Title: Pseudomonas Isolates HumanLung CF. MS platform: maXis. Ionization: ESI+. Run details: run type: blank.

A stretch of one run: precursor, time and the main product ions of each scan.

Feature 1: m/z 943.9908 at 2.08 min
high (over 30%): m/z 943.9874
mid (10 to 30%): m/z 133.9888
low (up to 10%): m/z 358.8720; 519.8135; 580.1950; 586.9868; 730.8992; 800.3658; 816.6309; 821.9786; 851.8049; 872.6092; 880.8807; 923.4766; 940.9906

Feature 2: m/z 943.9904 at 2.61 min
high (over 30%): m/z 943.9916
mid (10 to 30%): m/z 135.0107
low (up to 10%): m/z 281.8639; 456.6657; 511.0909; 546.2157; 560.9147; 593.9249; 662.8279; 773.7357; 817.3592; 819.5279; 829.5032; 847.3976; 941.8213

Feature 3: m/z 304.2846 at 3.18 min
high (over 30%): m/z 304.2813
mid (10 to 30%): m/z 101.1339; 206.8301; 231.8101; 236.1562; 243.9180; 302.2488
low (up to 10%): m/z 65.8954; 95.0436; 141.0533; 173.0659; 201.0790; 232.1222; 261.0158; 261.1087; 285.1301; 285.2780; 302.2776

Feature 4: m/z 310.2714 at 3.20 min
high (over 30%): m/z 310.2692
mid (10 to 30%): m/z 95.0862; 133.8943; 181.0574; 199.0655; 222.9864; 227.0597; 245.0712; 247.0729; 267.1981
low (up to 10%): m/z 123.0073; 180.0024; 183.0682; 249.1036; 266.0837; 268.9801; 290.0970; 295.2325

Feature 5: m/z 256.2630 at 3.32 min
high (over 30%): m/z 256.2643
mid (10 to 30%): m/z 226.2568
low (up to 10%): m/z 121.0621; 122.0251; 135.1035; 153.0373; 155.0524; 162.0393; 190.0067; 195.1394; 201.1976; 209.0308; 218.0993; 231.9374; 237.1235; 239.1530; 239.2102; 242.1067

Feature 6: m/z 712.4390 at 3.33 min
high (over 30%): m/z 409.1591
mid (10 to 30%): m/z 410.1637; 411.1638; 437.1957
low (up to 10%): m/z 116.0579; 265.1564; 312.2757; 316.7499; 322.2517; 323.0773; 326.2594; 395.0390; 423.2103; 440.8728; 544.5892; 650.1492; 654.3414; 659.4614

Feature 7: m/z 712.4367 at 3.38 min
high (over 30%): m/z 409.1607
mid (10 to 30%): m/z 410.1666; 437.1860
low (up to 10%): m/z 135.0018; 188.0890; 216.8992; 270.9712; 281.2329; 285.1135; 298.9064; 325.2303; 326.2666; 329.9984; 395.9650; 409.0819; 410.2377; 425.1322; 664.3963

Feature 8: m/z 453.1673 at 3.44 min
high (over 30%): m/z 453.1676
mid (10 to 30%): m/z 109.0860
low (up to 10%): m/z 156.9985; 175.9864; 210.0216; 212.2652; 219.1725; 220.1730; 246.8918; 265.3283; 288.0811; 310.8816; 323.2287; 335.1365; 337.0771; 398.9680; 412.8494; 451.2800

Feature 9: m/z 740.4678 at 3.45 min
high (over 30%): m/z 437.1927
mid (10 to 30%): m/z 438.1974; 439.2007
low (up to 10%): m/z 215.0572; 225.9019; 237.1849; 281.2297; 315.2222; 346.9233; 389.1021; 406.0294; 409.1908; 415.2381; 428.9398; 436.0444; 456.2196; 601.1282; 706.3707

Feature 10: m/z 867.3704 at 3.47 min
high (over 30%): m/z 453.1667
mid (10 to 30%): m/z 454.1696; 455.1649
low (up to 10%): m/z 227.1776; 270.8010; 285.9675; 351.9406; 409.9477; 437.1978; 454.0589; 455.2224; 455.5525; 456.1660; 457.0188; 458.1723; 604.3716; 625.8515; 688.1086

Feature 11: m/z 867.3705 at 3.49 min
high (over 30%): m/z 453.1653
mid (10 to 30%): m/z 454.1713; 455.1670
low (up to 10%): m/z 158.9566; 231.8799; 284.8918; 394.1222; 435.0476; 437.1916; 438.2044; 438.3198; 441.1863; 452.2005; 453.2550; 456.1716; 493.2523; 509.9491; 696.9836

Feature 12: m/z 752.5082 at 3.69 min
high (over 30%): m/z 437.1919
mid (10 to 30%): m/z 337.2342; 438.1946
low (up to 10%): m/z 196.9084; 252.9750; 253.2757; 261.7976; 279.1581; 338.3042; 345.9307; 363.9446; 365.8221; 413.9091; 438.1324; 439.2041; 593.0282; 617.1116; 677.0880

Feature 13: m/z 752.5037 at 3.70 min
high (over 30%): m/z 437.1929; 438.1949
mid (10 to 30%): m/z 337.2374
low (up to 10%): m/z 116.8932; 243.1140; 318.2177; 320.0874; 338.2363; 338.3043; 347.3346; 438.4990; 439.2005; 443.8608; 559.9632; 606.3639; 620.9729; 631.7737; 749.4359

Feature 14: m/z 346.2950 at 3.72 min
high (over 30%): m/z 346.2961
low (up to 10%): m/z 110.0419; 190.0588; 191.1851; 195.1394; 230.7602; 238.2506; 245.0131; 258.0541; 260.2545; 261.7686; 265.7464; 267.9077; 285.0327; 293.1381; 313.9762; 343.1791; 344.2230

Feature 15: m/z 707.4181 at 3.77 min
high (over 30%): m/z 437.1933
mid (10 to 30%): m/z 438.1973; 439.2026
low (up to 10%): m/z 141.1007; 293.2098; 303.1109; 315.2289; 334.9761; 343.3340; 357.9344; 399.9620; 431.2917; 432.4495; 441.1989; 441.9807; 574.0151; 575.4509; 687.5971

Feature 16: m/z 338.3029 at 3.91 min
high (over 30%): m/z 338.3014
low (up to 10%): m/z 93.0715; 116.0557; 137.8369; 151.1014; 184.9910; 193.1959; 213.1355; 218.8728; 244.9570; 265.9020; 295.1890; 317.6641; 318.1146; 336.2298

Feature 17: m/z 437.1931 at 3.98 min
high (over 30%): m/z 437.1939
low (up to 10%): m/z 154.9805; 184.9477; 220.9973; 242.1562; 276.1277; 284.8983; 303.1281; 307.1319; 321.3343; 330.9242; 339.0266; 346.1082; 368.8307; 419.3632; 429.9372; 435.1927; 435.3504

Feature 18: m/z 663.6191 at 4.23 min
high (over 30%): m/z 332.3165; 333.3163
mid (10 to 30%): m/z 122.0822; 284.2923
low (up to 10%): m/z 154.9682; 188.0944; 199.1202; 235.9331; 244.1574; 292.2700; 310.2677; 314.3072; 317.9904; 336.2845; 354.3055; 437.1831; 559.1205; 638.0553

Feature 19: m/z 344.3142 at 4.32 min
high (over 30%): m/z 344.3153
mid (10 to 30%): m/z 116.0686
low (up to 10%): m/z 157.0458; 163.0769; 181.9243; 204.2288; 207.8645; 225.9796; 231.0566; 280.9828; 303.1352; 309.1229; 313.1343; 314.1879; 324.9398; 327.1980; 327.7397; 342.1259

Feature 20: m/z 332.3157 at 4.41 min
high (over 30%): m/z 330.3004; 332.3165
mid (10 to 30%): m/z 284.2947
low (up to 10%): m/z 102.9629; 103.0296; 116.0713; 120.0659; 122.0809; 149.9614; 214.2495; 264.0721; 266.9348; 276.1046; 285.2995; 292.8078; 303.7139; 314.3044; 330.1442

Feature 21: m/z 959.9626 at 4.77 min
high (over 30%): m/z 959.9661
low (up to 10%): m/z 150.9816; 562.7537; 653.8375; 717.2628; 732.1639; 760.2845; 761.2614; 763.7338; 764.7850; 767.4388; 768.8616; 780.8969; 784.2643; 815.7814; 847.8548; 865.8865; 958.2811

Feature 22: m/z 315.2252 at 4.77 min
high (over 30%): m/z 315.2238
mid (10 to 30%): m/z 313.2164
low (up to 10%): m/z 149.0549; 214.9198; 224.1794; 235.9602; 237.8746; 246.1387; 256.9652; 265.2049; 270.2739; 273.2226; 273.8807; 297.2196

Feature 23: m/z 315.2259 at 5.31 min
high (over 30%): m/z 315.2233
mid (10 to 30%): m/z 313.2023
low (up to 10%): m/z 59.9331; 107.1227; 126.0602; 135.0017; 167.9220; 197.9511; 213.9292; 214.9256; 230.9264; 232.0161; 243.0859; 268.1030; 270.2771; 273.9136; 294.0722; 299.1677

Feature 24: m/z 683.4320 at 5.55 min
high (over 30%): m/z 683.4288
low (up to 10%): m/z 160.1302; 255.1506; 299.1507; 335.1400; 343.0392; 366.6941; 410.4070; 414.2614; 467.0305; 476.0779; 498.3250; 530.2035; 595.5748; 613.9967; 643.8182; 649.0490; 680.4853

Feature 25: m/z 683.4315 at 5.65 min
high (over 30%): m/z 683.4325
low (up to 10%): m/z 135.0042; 175.0401; 266.0159; 268.9609; 292.2296; 293.1793; 305.2939; 377.7573; 410.0003; 411.2502; 420.2157; 421.0114; 433.8743; 477.1859; 597.3488; 598.3267; 617.4413

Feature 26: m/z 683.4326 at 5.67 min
high (over 30%): m/z 683.4317
low (up to 10%): m/z 237.1818; 251.1587; 302.9275; 320.7998; 405.1798; 470.6539; 491.4292; 498.9916; 503.8301; 545.3606; 546.1089; 574.8307; 582.1526; 597.4653; 622.9183; 625.7670; 666.6345

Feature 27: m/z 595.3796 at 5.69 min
high (over 30%): m/z 595.3802
low (up to 10%): m/z 143.0667; 185.0885; 186.0914; 187.1405; 214.1156; 236.7375; 284.3043; 286.9170; 333.1758; 347.1602; 350.0169; 394.3077; 414.9216; 416.1383; 462.1554; 476.1211; 593.4447

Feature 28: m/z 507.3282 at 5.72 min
high (over 30%): m/z 507.3292
mid (10 to 30%): m/z 144.0634; 156.0724; 262.1037
low (up to 10%): m/z 135.0065; 155.0686; 239.0363; 246.8730; 294.1885; 315.0350; 359.4229; 375.9032; 421.2194; 430.8870; 447.7806; 451.2271; 483.1938; 490.8119

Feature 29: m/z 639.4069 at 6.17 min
high (over 30%): m/z 639.4081
low (up to 10%): m/z 133.0828; 149.0927; 173.0842; 243.1293; 365.1485; 380.2977; 447.1108; 459.0239; 475.9341; 491.6800; 503.7357; 547.0944; 564.0286; 613.3011; 614.3364; 619.0551; 636.4592

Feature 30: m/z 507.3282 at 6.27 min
high (over 30%): m/z 507.3285
low (up to 10%): m/z 142.0571; 155.0702; 186.9228; 187.0861; 210.1541; 219.1013; 251.1648; 359.9433; 381.1834; 437.2247; 450.7365; 452.8426; 464.8142; 473.8055; 495.7697; 505.3242; 505.8056
